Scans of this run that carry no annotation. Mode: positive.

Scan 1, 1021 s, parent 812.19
-----
Mz=398.07 abundance=0.48
Mz=413.82 abundance=0.28
Mz=481.94 abundance=0.45
Mz=483.04 abundance=0.43
Mz=540.93 abundance=1.00
Mz=542.02 abundance=0.98
Mz=543.06 abundance=0.32
Mz=696.18 abundance=0.58
Mz=793.14 abundance=0.98
Mz=794.17 abundance=0.31
-----

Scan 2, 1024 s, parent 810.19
-----
Mz=396.94 abundance=0.32
Mz=413.95 abundance=0.46
Mz=482.00 abundance=0.22
Mz=540.85 abundance=1.00
Mz=568.10 abundance=0.37
Mz=674.34 abundance=0.23
Mz=683.21 abundance=0.13
Mz=694.36 abundance=0.15
Mz=751.45 abundance=0.13
Mz=792.26 abundance=0.84
-----

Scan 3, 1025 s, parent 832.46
-----
Mz=471.19 abundance=0.03
Mz=563.00 abundance=0.24
Mz=564.06 abundance=0.08
Mz=624.45 abundance=0.03
Mz=678.11 abundance=0.35
Mz=679.18 abundance=0.07
Mz=717.06 abundance=0.05
Mz=813.83 abundance=0.07
Mz=822.62 abundance=0.12
Mz=832.28 abundance=1.00
-----

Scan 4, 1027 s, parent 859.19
-----
Mz=376.86 abundance=0.08
Mz=396.98 abundance=0.13
Mz=461.89 abundance=1.00
Mz=462.87 abundance=0.25
Mz=482.02 abundance=0.32
Mz=589.04 abundance=0.83
Mz=590.08 abundance=0.15
Mz=755.28 abundance=0.20
Mz=840.20 abundance=0.51
Mz=841.19 abundance=0.24
-----

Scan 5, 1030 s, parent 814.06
-----
Mz=358.90 abundance=0.23
Mz=443.89 abundance=1.00
Mz=455.68 abundance=0.10
Mz=556.86 abundance=0.97
Mz=693.08 abundance=0.09
Mz=796.09 abundance=0.30
-----

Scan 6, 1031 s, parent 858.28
-----
Mz=376.87 abundance=0.13
Mz=397.03 abundance=0.09
Mz=461.91 abundance=0.99
Mz=482.07 abundance=0.19
Mz=589.04 abundance=1.00
Mz=646.03 abundance=0.09
Mz=731.15 abundance=0.09
Mz=755.21 abundance=0.24
Mz=773.21 abundance=0.09
Mz=840.22 abundance=0.80
-----

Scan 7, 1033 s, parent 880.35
-----
Mz=611.10 abundance=0.52
Mz=612.08 abundance=0.18
Mz=726.16 abundance=1.00
Mz=727.19 abundance=0.36
Mz=737.27 abundance=0.31
Mz=738.29 abundance=0.11
Mz=880.31 abundance=0.63
-----

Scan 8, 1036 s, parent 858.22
-----
Mz=376.86 abundance=0.13
Mz=397.11 abundance=0.14
Mz=461.94 abundance=1.00
Mz=482.02 abundance=0.24
Mz=588.98 abundance=0.83
Mz=616.10 abundance=0.07
Mz=731.08 abundance=0.08
Mz=755.23 abundance=0.29
Mz=773.23 abundance=0.19
Mz=840.18 abundance=1.00
-----

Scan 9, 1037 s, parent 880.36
-----
Mz=611.12 abundance=0.67
Mz=612.14 abundance=0.14
Mz=622.08 abundance=0.05
Mz=681.31 abundance=0.06
Mz=726.21 abundance=1.00
Mz=727.22 abundance=0.37
Mz=737.30 abundance=0.31
Mz=738.29 abundance=0.14
Mz=880.28 abundance=0.65
-----

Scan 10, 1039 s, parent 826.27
-----
Mz=269.89 abundance=0.05
Mz=358.88 abundance=0.20
Mz=382.91 abundance=0.06
Mz=443.88 abundance=0.97
Mz=468.01 abundance=0.07
Mz=556.87 abundance=1.00
Mz=808.09 abundance=0.11
-----

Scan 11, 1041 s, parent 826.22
-----
Mz=269.89 abundance=0.05
Mz=330.84 abundance=0.04
Mz=358.90 abundance=0.23
Mz=383.09 abundance=0.06
Mz=443.86 abundance=1.00
Mz=467.97 abundance=0.08
Mz=556.87 abundance=0.93
Mz=808.12 abundance=0.15
-----

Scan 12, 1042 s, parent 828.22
-----
Mz=358.90 abundance=0.12
Mz=359.93 abundance=0.13
Mz=443.85 abundance=0.35
Mz=444.88 abundance=0.49
Mz=468.08 abundance=0.10
Mz=469.01 abundance=0.08
Mz=556.91 abundance=0.42
Mz=557.86 abundance=1.00
Mz=558.93 abundance=0.16
Mz=809.03 abundance=0.18
-----

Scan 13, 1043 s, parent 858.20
-----
Mz=376.85 abundance=0.14
Mz=397.08 abundance=0.14
Mz=461.94 abundance=1.00
Mz=481.99 abundance=0.14
Mz=589.03 abundance=0.76
Mz=628.27 abundance=0.09
Mz=731.12 abundance=0.06
Mz=755.19 abundance=0.34
Mz=773.19 abundance=0.33
Mz=840.21 abundance=0.82
-----

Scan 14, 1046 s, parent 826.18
-----
Mz=330.88 abundance=0.05
Mz=358.90 abundance=0.24
Mz=443.91 abundance=0.96
Mz=468.02 abundance=0.11
Mz=556.25 abundance=0.05
Mz=556.89 abundance=1.00
Mz=808.15 abundance=0.09
-----

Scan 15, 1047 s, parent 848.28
-----
Mz=597.16 abundance=0.07
Mz=694.20 abundance=1.00
Mz=695.20 abundance=0.27
Mz=848.23 abundance=0.47
-----

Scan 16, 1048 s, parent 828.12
-----
Mz=358.90 abundance=0.13
Mz=359.92 abundance=0.09
Mz=443.91 abundance=0.48
Mz=444.92 abundance=0.48
Mz=445.74 abundance=0.05
Mz=468.00 abundance=0.07
Mz=468.97 abundance=0.07
Mz=556.96 abundance=0.54
Mz=557.93 abundance=1.00
Mz=809.15 abundance=0.16
-----

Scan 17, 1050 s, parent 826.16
-----
Mz=358.82 abundance=0.28
Mz=382.96 abundance=0.09
Mz=443.17 abundance=0.05
Mz=443.90 abundance=0.81
Mz=468.01 abundance=0.20
Mz=556.87 abundance=1.00
Mz=808.13 abundance=0.20
-----

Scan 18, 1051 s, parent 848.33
-----
Mz=597.06 abundance=0.04
Mz=694.22 abundance=1.00
Mz=695.22 abundance=0.31
Mz=848.26 abundance=0.80
-----

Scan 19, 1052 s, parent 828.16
-----
Mz=269.88 abundance=0.04
Mz=358.91 abundance=0.10
Mz=359.90 abundance=0.09
Mz=443.93 abundance=0.56
Mz=444.91 abundance=0.46
Mz=468.04 abundance=0.08
Mz=469.04 abundance=0.10
Mz=556.94 abundance=0.51
Mz=557.90 abundance=1.00
Mz=809.11 abundance=0.20
-----

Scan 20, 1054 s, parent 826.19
-----
Mz=331.00 abundance=0.04
Mz=358.87 abundance=0.21
Mz=443.83 abundance=1.00
Mz=468.00 abundance=0.10
Mz=556.89 abundance=0.89
Mz=710.90 abundance=0.04
Mz=808.06 abundance=0.24
-----

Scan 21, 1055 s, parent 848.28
-----
Mz=597.13 abundance=0.04
Mz=694.23 abundance=1.00
Mz=695.20 abundance=0.24
Mz=848.27 abundance=0.51
-----

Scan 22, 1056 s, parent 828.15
-----
Mz=358.85 abundance=0.14
Mz=359.92 abundance=0.13
Mz=383.98 abundance=0.05
Mz=443.88 abundance=0.45
Mz=444.91 abundance=0.51
Mz=468.04 abundance=0.10
Mz=468.93 abundance=0.07
Mz=556.91 abundance=0.61
Mz=557.91 abundance=1.00
Mz=809.15 abundance=0.22
-----

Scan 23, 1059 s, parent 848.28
-----
Mz=597.12 abundance=0.05
Mz=694.22 abundance=1.00
Mz=695.21 abundance=0.21
Mz=848.27 abundance=0.56
-----

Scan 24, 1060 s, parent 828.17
-----
Mz=358.85 abundance=0.12
Mz=359.95 abundance=0.12
Mz=443.87 abundance=0.47
Mz=444.90 abundance=0.59
Mz=445.91 abundance=0.14
Mz=468.08 abundance=0.07
Mz=556.93 abundance=0.79
Mz=557.88 abundance=1.00
Mz=558.87 abundance=0.21
Mz=809.11 abundance=0.25
-----

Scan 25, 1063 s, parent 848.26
-----
Mz=597.13 abundance=0.08
Mz=694.19 abundance=1.00
Mz=695.21 abundance=0.23
Mz=848.22 abundance=0.51
-----

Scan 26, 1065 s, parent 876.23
-----
Mz=551.24 abundance=0.03
Mz=607.10 abundance=0.72
Mz=608.15 abundance=0.24
Mz=722.16 abundance=0.46
Mz=723.16 abundance=0.20
Mz=761.20 abundance=0.11
Mz=762.18 abundance=0.03
Mz=817.21 abundance=0.31
Mz=818.19 abundance=0.11
Mz=876.22 abundance=1.00
-----

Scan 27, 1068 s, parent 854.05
-----
Mz=343.15 abundance=0.70
Mz=345.06 abundance=0.75
Mz=412.00 abundance=0.51
Mz=493.21 abundance=0.31
Mz=526.94 abundance=0.31
Mz=585.14 abundance=0.50
Mz=611.96 abundance=0.37
Mz=739.12 abundance=1.00
Mz=810.45 abundance=0.34
Mz=836.21 abundance=0.74
-----

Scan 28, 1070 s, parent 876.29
-----
Mz=550.92 abundance=0.09
Mz=607.08 abundance=0.31
Mz=607.96 abundance=0.26
Mz=722.13 abundance=0.44
Mz=723.17 abundance=0.24
Mz=760.84 abundance=0.14
Mz=772.98 abundance=0.09
Mz=817.30 abundance=0.49
Mz=818.09 abundance=0.17
Mz=876.31 abundance=1.00
-----

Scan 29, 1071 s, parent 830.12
-----
Mz=269.80 abundance=0.12
Mz=360.75 abundance=0.22
Mz=443.97 abundance=0.21
Mz=444.92 abundance=0.68
Mz=445.97 abundance=0.78
Mz=446.70 abundance=0.48
Mz=558.04 abundance=0.30
Mz=558.83 abundance=0.49
Mz=559.84 abundance=1.00
Mz=811.14 abundance=0.16
-----

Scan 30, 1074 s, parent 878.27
-----
Mz=570.61 abundance=0.04
Mz=593.03 abundance=0.85
Mz=593.98 abundance=0.38
Mz=609.11 abundance=0.15
Mz=708.41 abundance=0.05
Mz=724.13 abundance=0.61
Mz=725.16 abundance=0.18
Mz=751.54 abundance=0.06
Mz=860.22 abundance=0.05
Mz=878.22 abundance=1.00
-----

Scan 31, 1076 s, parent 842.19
-----
Mz=397.91 abundance=0.20
Mz=444.09 abundance=0.25
Mz=482.02 abundance=0.38
Mz=482.94 abundance=0.42
Mz=571.99 abundance=1.00
Mz=613.06 abundance=0.22
Mz=643.15 abundance=0.26
Mz=725.99 abundance=0.44
Mz=823.12 abundance=0.92
Mz=824.17 abundance=0.21
-----

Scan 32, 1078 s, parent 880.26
-----
Mz=594.10 abundance=0.12
Mz=611.07 abundance=0.40
Mz=612.23 abundance=0.27
Mz=724.95 abundance=0.13
Mz=726.18 abundance=0.84
Mz=727.11 abundance=0.37
Mz=737.19 abundance=0.12
Mz=747.98 abundance=0.21
Mz=835.08 abundance=0.10
Mz=880.18 abundance=1.00
-----

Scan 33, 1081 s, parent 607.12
-----
Mz=194.84 abundance=0.18
Mz=197.79 abundance=0.24
Mz=214.73 abundance=0.70
Mz=222.68 abundance=0.79
Mz=365.08 abundance=0.12
Mz=384.95 abundance=0.49
Mz=392.72 abundance=0.29
Mz=418.75 abundance=0.18
Mz=436.80 abundance=1.00
Mz=588.66 abundance=0.30
-----

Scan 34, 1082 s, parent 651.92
-----
Mz=591.54 abundance=0.42
Mz=605.93 abundance=0.04
Mz=606.96 abundance=1.00
Mz=615.01 abundance=0.15
Mz=634.96 abundance=0.36
-----

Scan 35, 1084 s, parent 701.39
-----
Mz=306.92 abundance=0.13
Mz=577.62 abundance=0.18
Mz=626.94 abundance=0.14
Mz=644.62 abundance=0.14
Mz=654.04 abundance=0.19
Mz=659.36 abundance=0.12
Mz=663.02 abundance=1.00
Mz=664.89 abundance=0.59
Mz=666.15 abundance=0.38
Mz=683.08 abundance=0.16
-----

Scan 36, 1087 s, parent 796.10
-----
Mz=269.77 abundance=0.06
Mz=328.90 abundance=0.19
Mz=382.99 abundance=0.12
Mz=413.92 abundance=0.61
Mz=468.04 abundance=0.09
Mz=526.91 abundance=1.00
Mz=777.74 abundance=0.06
-----

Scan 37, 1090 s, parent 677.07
-----
Mz=475.03 abundance=0.10
Mz=597.08 abundance=0.09
Mz=614.96 abundance=0.06
Mz=630.39 abundance=0.07
Mz=633.11 abundance=1.00
Mz=633.99 abundance=0.11
Mz=644.74 abundance=0.23
Mz=657.07 abundance=0.40
Mz=658.25 abundance=0.21
Mz=667.46 abundance=0.08
-----

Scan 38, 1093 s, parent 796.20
-----
Mz=269.83 abundance=0.05
Mz=328.83 abundance=0.22
Mz=382.98 abundance=0.08
Mz=413.89 abundance=0.68
Mz=467.96 abundance=0.10
Mz=526.87 abundance=1.00
Mz=778.09 abundance=0.10
-----

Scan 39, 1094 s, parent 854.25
-----
Mz=397.09 abundance=0.15
Mz=457.93 abundance=0.28
Mz=495.96 abundance=0.13
Mz=526.92 abundance=0.22
Mz=585.02 abundance=1.00
Mz=612.03 abundance=0.30
Mz=642.03 abundance=0.29
Mz=739.08 abundance=0.40
Mz=810.09 abundance=0.12
Mz=836.17 abundance=0.26
-----

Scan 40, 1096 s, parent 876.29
-----
Mz=607.12 abundance=0.51
Mz=608.09 abundance=0.17
Mz=680.17 abundance=0.05
Mz=722.15 abundance=0.25
Mz=723.15 abundance=0.11
Mz=761.13 abundance=0.31
Mz=762.24 abundance=0.04
Mz=817.25 abundance=1.00
Mz=818.20 abundance=0.20
Mz=876.29 abundance=1.00
-----

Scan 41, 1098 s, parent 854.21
-----
Mz=397.05 abundance=0.17
Mz=457.91 abundance=0.34
Mz=496.06 abundance=0.29
Mz=526.99 abundance=0.20
Mz=584.98 abundance=1.00
Mz=612.08 abundance=0.24
Mz=642.01 abundance=0.30
Mz=739.09 abundance=0.51
Mz=810.20 abundance=0.12
Mz=836.13 abundance=0.30
-----

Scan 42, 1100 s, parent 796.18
-----
Mz=269.99 abundance=0.05
Mz=300.90 abundance=0.04
Mz=328.89 abundance=0.12
Mz=382.88 abundance=0.06
Mz=413.88 abundance=0.69
Mz=526.90 abundance=1.00
Mz=681.05 abundance=0.05
Mz=778.15 abundance=0.11
-----

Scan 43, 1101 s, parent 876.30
-----
Mz=607.10 abundance=0.54
Mz=608.08 abundance=0.20
Mz=680.52 abundance=0.04
Mz=722.14 abundance=0.39
Mz=723.20 abundance=0.15
Mz=761.26 abundance=0.27
Mz=762.19 abundance=0.15
Mz=817.21 abundance=1.00
Mz=818.35 abundance=0.18
Mz=876.27 abundance=0.97
-----

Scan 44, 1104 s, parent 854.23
-----
Mz=397.05 abundance=0.21
Mz=457.92 abundance=0.33
Mz=496.07 abundance=0.22
Mz=585.02 abundance=1.00
Mz=612.05 abundance=0.44
Mz=641.97 abundance=0.48
Mz=739.08 abundance=0.81
Mz=769.09 abundance=0.16
Mz=810.21 abundance=0.18
Mz=836.11 abundance=0.44
-----

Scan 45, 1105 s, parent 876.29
-----
Mz=607.11 abundance=0.41
Mz=608.07 abundance=0.12
Mz=707.20 abundance=0.04
Mz=722.18 abundance=0.26
Mz=723.17 abundance=0.07
Mz=761.16 abundance=0.35
Mz=762.12 abundance=0.10
Mz=817.22 abundance=1.00
Mz=818.20 abundance=0.17
Mz=876.25 abundance=0.84
-----

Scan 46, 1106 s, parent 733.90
-----
Mz=512.23 abundance=0.14
Mz=568.12 abundance=0.27
Mz=621.19 abundance=0.08
Mz=687.05 abundance=0.04
Mz=688.79 abundance=1.00
Mz=702.22 abundance=0.06
Mz=715.11 abundance=0.04
-----

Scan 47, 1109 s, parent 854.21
-----
Mz=457.90 abundance=0.27
Mz=495.97 abundance=0.17
Mz=526.99 abundance=0.33
Mz=585.00 abundance=0.62
Mz=612.05 abundance=0.94
Mz=642.02 abundance=0.80
Mz=727.16 abundance=0.17
Mz=739.14 abundance=1.00
Mz=769.10 abundance=0.32
Mz=836.16 abundance=0.35
-----

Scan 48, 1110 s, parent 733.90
-----
Mz=464.03 abundance=0.13
Mz=597.00 abundance=0.09
Mz=675.24 abundance=0.04
Mz=688.08 abundance=0.08
Mz=688.86 abundance=1.00
Mz=700.95 abundance=0.07
Mz=712.33 abundance=0.36
-----

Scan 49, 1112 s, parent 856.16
-----
Mz=527.92 abundance=0.21
Mz=612.07 abundance=0.34
Mz=613.04 abundance=0.82
Mz=642.14 abundance=0.28
Mz=643.10 abundance=0.80
Mz=728.14 abundance=0.26
Mz=740.13 abundance=1.00
Mz=770.23 abundance=0.31
Mz=811.15 abundance=0.41
Mz=837.19 abundance=0.25
-----

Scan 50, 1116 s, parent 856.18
-----
Mz=571.99 abundance=0.20
Mz=612.12 abundance=0.30
Mz=613.09 abundance=0.77
Mz=613.95 abundance=0.21
Mz=642.11 abundance=0.17
Mz=643.05 abundance=0.43
Mz=728.09 abundance=0.26
Mz=740.10 abundance=1.00
Mz=811.28 abundance=0.27
Mz=837.21 abundance=0.29
-----

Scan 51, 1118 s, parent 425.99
-----
Mz=393.07 abundance=0.04
Mz=394.11 abundance=1.00
Mz=408.16 abundance=0.30
Mz=425.98 abundance=0.06
-----

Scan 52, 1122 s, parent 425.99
-----
Mz=393.30 abundance=0.06
Mz=394.09 abundance=1.00
Mz=408.09 abundance=0.48
Mz=426.10 abundance=0.05
-----

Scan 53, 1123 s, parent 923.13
-----
Mz=596.03 abundance=0.26
Mz=681.05 abundance=0.27
Mz=711.07 abundance=0.66
Mz=808.10 abundance=1.00
Mz=814.06 abundance=0.06
Mz=838.10 abundance=0.25
Mz=879.29 abundance=0.20
Mz=895.23 abundance=0.11
-----

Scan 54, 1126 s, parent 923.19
-----
Mz=397.30 abundance=0.08
Mz=596.06 abundance=0.23
Mz=637.16 abundance=0.08
Mz=681.06 abundance=0.45
Mz=710.47 abundance=0.08
Mz=711.09 abundance=0.92
Mz=808.12 abundance=1.00
Mz=838.10 abundance=0.27
Mz=879.22 abundance=0.43
Mz=895.20 abundance=0.23
-----

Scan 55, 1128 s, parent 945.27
-----
Mz=649.16 abundance=0.09
Mz=650.10 abundance=0.05
Mz=676.10 abundance=0.10
Mz=677.08 abundance=0.05
Mz=830.18 abundance=1.00
Mz=831.16 abundance=0.49
Mz=945.26 abundance=0.19
-----

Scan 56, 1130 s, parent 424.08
-----
Mz=388.16 abundance=0.15
Mz=392.05 abundance=1.00
Mz=406.11 abundance=0.39
-----

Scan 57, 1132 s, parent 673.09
-----
Mz=613.10 abundance=0.70
Mz=614.13 abundance=0.09
Mz=619.13 abundance=0.11
Mz=641.04 abundance=0.47
Mz=645.21 abundance=1.00
Mz=655.01 abundance=0.75
Mz=661.76 abundance=0.08
Mz=662.46 abundance=0.13
Mz=663.25 abundance=0.92
Mz=673.12 abundance=0.20
-----

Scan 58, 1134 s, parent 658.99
-----
Mz=598.11 abundance=0.54
Mz=599.09 abundance=0.40
Mz=600.05 abundance=0.12
Mz=613.15 abundance=0.05
Mz=627.06 abundance=0.25
Mz=631.05 abundance=0.06
Mz=641.05 abundance=1.00
Mz=659.10 abundance=0.12
-----

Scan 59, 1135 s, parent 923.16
-----
Mz=383.95 abundance=0.23
Mz=397.09 abundance=0.21
Mz=595.96 abundance=0.24
Mz=637.01 abundance=0.26
Mz=680.87 abundance=0.32
Mz=695.13 abundance=0.25
Mz=711.21 abundance=0.55
Mz=808.11 abundance=1.00
Mz=809.04 abundance=0.21
Mz=838.17 abundance=0.56
-----

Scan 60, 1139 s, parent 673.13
-----
Mz=613.08 abundance=0.65
Mz=613.95 abundance=0.05
Mz=618.90 abundance=0.06
Mz=623.03 abundance=0.05
Mz=641.02 abundance=0.38
Mz=645.18 abundance=1.00
Mz=655.06 abundance=0.74
Mz=661.75 abundance=0.05
Mz=663.02 abundance=1.00
Mz=673.07 abundance=0.17
-----

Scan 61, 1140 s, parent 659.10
-----
Mz=598.05 abundance=0.18
Mz=599.03 abundance=0.45
Mz=600.00 abundance=0.13
Mz=613.05 abundance=0.09
Mz=626.92 abundance=0.17
Mz=631.19 abundance=0.05
Mz=641.02 abundance=1.00
Mz=659.12 abundance=0.09
-----

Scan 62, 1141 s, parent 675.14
-----
Mz=614.32 abundance=0.27
Mz=615.13 abundance=0.69
Mz=616.20 abundance=0.27
Mz=643.00 abundance=0.52
Mz=647.17 abundance=0.53
Mz=656.40 abundance=0.31
Mz=657.11 abundance=0.89
Mz=664.43 abundance=0.36
Mz=665.22 abundance=1.00
Mz=673.20 abundance=0.31
-----

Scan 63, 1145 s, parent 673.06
-----
Mz=611.07 abundance=0.08
Mz=613.10 abundance=0.41
Mz=618.25 abundance=0.11
Mz=622.88 abundance=0.06
Mz=640.95 abundance=0.44
Mz=645.11 abundance=1.00
Mz=655.07 abundance=0.47
Mz=657.69 abundance=0.09
Mz=663.01 abundance=0.73
Mz=673.32 abundance=0.31
-----

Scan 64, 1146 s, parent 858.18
-----
Mz=301.76 abundance=0.07
Mz=358.79 abundance=0.29
Mz=437.01 abundance=0.08
Mz=443.79 abundance=1.00
Mz=449.36 abundance=0.10
Mz=556.93 abundance=0.63
Mz=641.88 abundance=0.11
Mz=789.31 abundance=0.08
Mz=839.29 abundance=0.86
Mz=840.21 abundance=0.52
-----

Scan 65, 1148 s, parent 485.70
-----
Mz=389.89 abundance=0.06
Mz=425.98 abundance=1.00
Mz=450.07 abundance=0.24
Mz=454.02 abundance=0.26
Mz=468.87 abundance=0.05
-----

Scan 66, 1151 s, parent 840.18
-----
Mz=358.94 abundance=0.10
Mz=397.10 abundance=0.45
Mz=443.91 abundance=0.59
Mz=482.01 abundance=0.69
Mz=568.93 abundance=0.13
Mz=569.97 abundance=0.18
Mz=571.07 abundance=0.95
Mz=725.08 abundance=0.12
Mz=737.21 abundance=0.14
Mz=822.16 abundance=1.00
-----

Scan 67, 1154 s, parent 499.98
-----
Mz=404.05 abundance=0.14
Mz=432.14 abundance=0.07
Mz=440.05 abundance=1.00
Mz=464.03 abundance=0.24
Mz=468.03 abundance=0.36
-----

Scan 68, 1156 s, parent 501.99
-----
Mz=406.13 abundance=0.06
Mz=441.15 abundance=0.14
Mz=442.05 abundance=1.00
Mz=463.97 abundance=0.06
Mz=466.00 abundance=0.15
Mz=469.07 abundance=0.06
Mz=470.03 abundance=0.40
-----

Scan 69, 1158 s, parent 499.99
-----
Mz=404.15 abundance=0.14
Mz=440.05 abundance=1.00
Mz=463.98 abundance=0.30
Mz=468.06 abundance=0.38
-----

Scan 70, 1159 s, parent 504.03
-----
Mz=406.16 abundance=0.04
Mz=442.44 abundance=0.09
Mz=443.20 abundance=0.15
Mz=444.02 abundance=1.00
Mz=466.04 abundance=0.07
Mz=468.08 abundance=0.06
Mz=471.07 abundance=0.09
Mz=472.06 abundance=0.39
-----

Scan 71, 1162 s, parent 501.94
-----
Mz=404.06 abundance=0.04
Mz=434.01 abundance=0.04
Mz=441.05 abundance=0.11
Mz=442.04 abundance=1.00
Mz=465.96 abundance=0.10
Mz=469.25 abundance=0.05
Mz=470.03 abundance=0.27
-----

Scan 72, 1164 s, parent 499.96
-----
Mz=403.98 abundance=0.08
Mz=440.00 abundance=1.00
Mz=463.95 abundance=0.19
Mz=467.93 abundance=0.53
Mz=469.01 abundance=0.04
-----

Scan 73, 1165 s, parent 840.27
-----
Mz=358.84 abundance=0.11
Mz=372.89 abundance=0.10
Mz=397.10 abundance=0.31
Mz=443.88 abundance=0.50
Mz=481.99 abundance=0.35
Mz=570.97 abundance=1.00
Mz=579.76 abundance=0.08
Mz=597.92 abundance=0.12
Mz=725.16 abundance=0.09
Mz=822.10 abundance=0.70
-----

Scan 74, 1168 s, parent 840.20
-----
Mz=372.89 abundance=0.07
Mz=397.05 abundance=0.22
Mz=443.95 abundance=0.54
Mz=457.97 abundance=0.09
Mz=482.00 abundance=0.41
Mz=571.00 abundance=1.00
Mz=597.96 abundance=0.13
Mz=610.00 abundance=0.11
Mz=725.09 abundance=0.26
Mz=822.15 abundance=0.52
-----

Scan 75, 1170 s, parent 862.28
-----
Mz=571.06 abundance=0.02
Mz=593.06 abundance=0.36
Mz=594.02 abundance=0.19
Mz=708.18 abundance=0.32
Mz=709.18 abundance=0.19
Mz=747.16 abundance=0.09
Mz=748.06 abundance=0.04
Mz=762.23 abundance=0.03
Mz=844.22 abundance=0.02
Mz=862.29 abundance=1.00
-----

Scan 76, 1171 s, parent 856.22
-----
Mz=412.13 abundance=0.11
Mz=496.12 abundance=0.25
Mz=497.05 abundance=0.37
Mz=570.89 abundance=0.13
Mz=571.96 abundance=0.32
Mz=572.95 abundance=0.09
Mz=625.18 abundance=0.07
Mz=726.06 abundance=0.07
Mz=837.20 abundance=1.00
Mz=838.15 abundance=0.49
-----

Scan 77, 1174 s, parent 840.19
-----
Mz=358.83 abundance=0.14
Mz=397.10 abundance=0.27
Mz=443.92 abundance=0.49
Mz=468.15 abundance=0.11
Mz=482.00 abundance=0.35
Mz=556.93 abundance=0.10
Mz=570.98 abundance=1.00
Mz=597.92 abundance=0.12
Mz=754.89 abundance=0.09
Mz=822.15 abundance=0.53
-----

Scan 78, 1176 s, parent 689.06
-----
Mz=585.18 abundance=0.41
Mz=586.13 abundance=0.31
Mz=602.09 abundance=0.09
Mz=628.90 abundance=0.11
Mz=630.09 abundance=0.28
Mz=642.36 abundance=0.19
Mz=644.63 abundance=0.30
Mz=645.39 abundance=0.11
Mz=661.02 abundance=0.18
Mz=671.01 abundance=1.00
-----

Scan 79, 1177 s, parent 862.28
-----
Mz=536.80 abundance=0.03
Mz=593.07 abundance=0.40
Mz=594.18 abundance=0.20
Mz=708.15 abundance=0.30
Mz=709.17 abundance=0.18
Mz=747.17 abundance=0.04
Mz=862.33 abundance=1.00
-----

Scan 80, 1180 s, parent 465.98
-----
Mz=370.12 abundance=0.23
Mz=398.04 abundance=0.10
Mz=406.04 abundance=1.00
Mz=430.05 abundance=0.42
Mz=434.01 abundance=0.36
Mz=465.91 abundance=0.07
-----

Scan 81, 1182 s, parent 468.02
-----
Mz=370.09 abundance=0.05
Mz=372.12 abundance=0.04
Mz=407.13 abundance=0.09
Mz=408.06 abundance=1.00
Mz=430.00 abundance=0.10
Mz=431.11 abundance=0.04
Mz=432.04 abundance=0.13
Mz=436.00 abundance=0.35
-----

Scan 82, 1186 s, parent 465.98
-----
Mz=370.14 abundance=0.17
Mz=398.08 abundance=0.06
Mz=406.05 abundance=1.00
Mz=430.00 abundance=0.43
Mz=434.03 abundance=0.38
Mz=466.01 abundance=0.05
-----

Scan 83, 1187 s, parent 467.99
-----
Mz=370.13 abundance=0.06
Mz=372.10 abundance=0.08
Mz=407.11 abundance=0.16
Mz=408.05 abundance=1.00
Mz=430.06 abundance=0.08
Mz=432.05 abundance=0.12
Mz=435.03 abundance=0.06
Mz=436.04 abundance=0.34
-----

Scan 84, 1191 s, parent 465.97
-----
Mz=370.13 abundance=0.12
Mz=406.03 abundance=1.00
Mz=430.02 abundance=0.36
Mz=434.03 abundance=0.31
Mz=466.06 abundance=0.06
-----

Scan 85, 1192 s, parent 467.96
-----
Mz=407.11 abundance=0.15
Mz=408.05 abundance=1.00
Mz=430.03 abundance=0.09
Mz=431.12 abundance=0.04
Mz=432.07 abundance=0.11
Mz=435.07 abundance=0.06
Mz=436.03 abundance=0.35
-----

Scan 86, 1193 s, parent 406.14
-----
Mz=370.16 abundance=1.00
Mz=371.15 abundance=0.26
Mz=405.99 abundance=0.10
-----

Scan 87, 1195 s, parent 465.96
-----
Mz=370.22 abundance=0.09
Mz=406.07 abundance=1.00
Mz=430.07 abundance=0.32
Mz=434.03 abundance=0.39
Mz=466.06 abundance=0.09
-----

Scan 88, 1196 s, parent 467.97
-----
Mz=407.13 abundance=0.17
Mz=408.07 abundance=1.00
Mz=430.01 abundance=0.12
Mz=431.05 abundance=0.05
Mz=432.03 abundance=0.10
Mz=435.12 abundance=0.06
Mz=436.01 abundance=0.34
-----

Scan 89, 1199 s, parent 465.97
-----
Mz=370.21 abundance=0.09
Mz=406.08 abundance=1.00
Mz=430.03 abundance=0.32
Mz=434.02 abundance=0.38
Mz=465.97 abundance=0.06
-----

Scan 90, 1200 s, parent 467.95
-----
Mz=407.13 abundance=0.14
Mz=408.06 abundance=1.00
Mz=430.06 abundance=0.10
Mz=431.97 abundance=0.12
Mz=435.10 abundance=0.06
Mz=436.02 abundance=0.37
-----

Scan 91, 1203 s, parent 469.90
-----
Mz=372.23 abundance=0.08
Mz=408.07 abundance=0.10
Mz=409.09 abundance=1.00
Mz=410.10 abundance=0.60
Mz=431.03 abundance=0.13
Mz=432.04 abundance=0.22
Mz=432.99 abundance=0.11
Mz=437.09 abundance=0.37
Mz=438.07 abundance=0.15
-----

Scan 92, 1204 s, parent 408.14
-----
Mz=370.21 abundance=0.79
Mz=371.17 abundance=0.53
Mz=372.18 abundance=1.00
Mz=373.19 abundance=0.28
Mz=408.06 abundance=0.15
-----

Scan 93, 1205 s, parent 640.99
-----
Mz=581.13 abundance=0.20
Mz=618.31 abundance=0.05
Mz=619.51 abundance=0.14
Mz=620.96 abundance=1.00
-----

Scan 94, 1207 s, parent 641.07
-----
Mz=581.15 abundance=0.23
Mz=619.13 abundance=0.07
Mz=619.79 abundance=0.12
Mz=620.99 abundance=1.00
-----

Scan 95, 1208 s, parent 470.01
-----
Mz=372.26 abundance=0.07
Mz=408.14 abundance=0.07
Mz=409.08 abundance=1.00
Mz=410.06 abundance=0.89
Mz=431.02 abundance=0.12
Mz=432.02 abundance=0.29
Mz=433.01 abundance=0.15
Mz=437.04 abundance=0.36
Mz=438.05 abundance=0.32
Mz=470.02 abundance=0.08
-----

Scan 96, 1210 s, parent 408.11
-----
Mz=370.18 abundance=0.94
Mz=371.19 abundance=0.69
Mz=372.16 abundance=1.00
Mz=373.18 abundance=0.41
Mz=408.10 abundance=0.14
-----

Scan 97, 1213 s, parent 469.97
-----
Mz=408.16 abundance=0.08
Mz=409.09 abundance=0.57
Mz=410.07 abundance=1.00
Mz=430.97 abundance=0.07
Mz=432.08 abundance=0.19
Mz=433.03 abundance=0.08
Mz=437.01 abundance=0.18
Mz=437.95 abundance=0.30
-----

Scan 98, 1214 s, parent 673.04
-----
Mz=599.03 abundance=0.07
Mz=613.03 abundance=0.78
Mz=618.81 abundance=0.07
Mz=639.92 abundance=0.12
Mz=640.95 abundance=0.41
Mz=645.07 abundance=0.82
Mz=655.05 abundance=0.65
Mz=661.44 abundance=0.08
Mz=663.04 abundance=1.00
Mz=673.08 abundance=0.22
-----

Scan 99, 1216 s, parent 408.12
-----
Mz=370.18 abundance=1.00
Mz=371.22 abundance=0.47
Mz=372.18 abundance=1.00
Mz=373.25 abundance=0.23
Mz=389.69 abundance=0.05
Mz=407.90 abundance=0.08
-----

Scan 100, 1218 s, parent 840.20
-----
Mz=397.07 abundance=0.20
Mz=443.97 abundance=0.20
Mz=457.96 abundance=0.10
Mz=481.93 abundance=0.16
Mz=570.93 abundance=0.72
Mz=725.03 abundance=0.12
Mz=737.30 abundance=0.13
Mz=793.16 abundance=0.11
Mz=821.54 abundance=0.13
Mz=822.18 abundance=1.00
-----

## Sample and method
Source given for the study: six distinct collections of cyanobacteria
Mass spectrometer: LCQ Classic
Preparation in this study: Cyanobacterial extracts fractionated into nine fractions by polarity; LC-MS/MS on an LCQ Classic.
Data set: Molecular networking as a dereplication strategy-Figure 3
Accession: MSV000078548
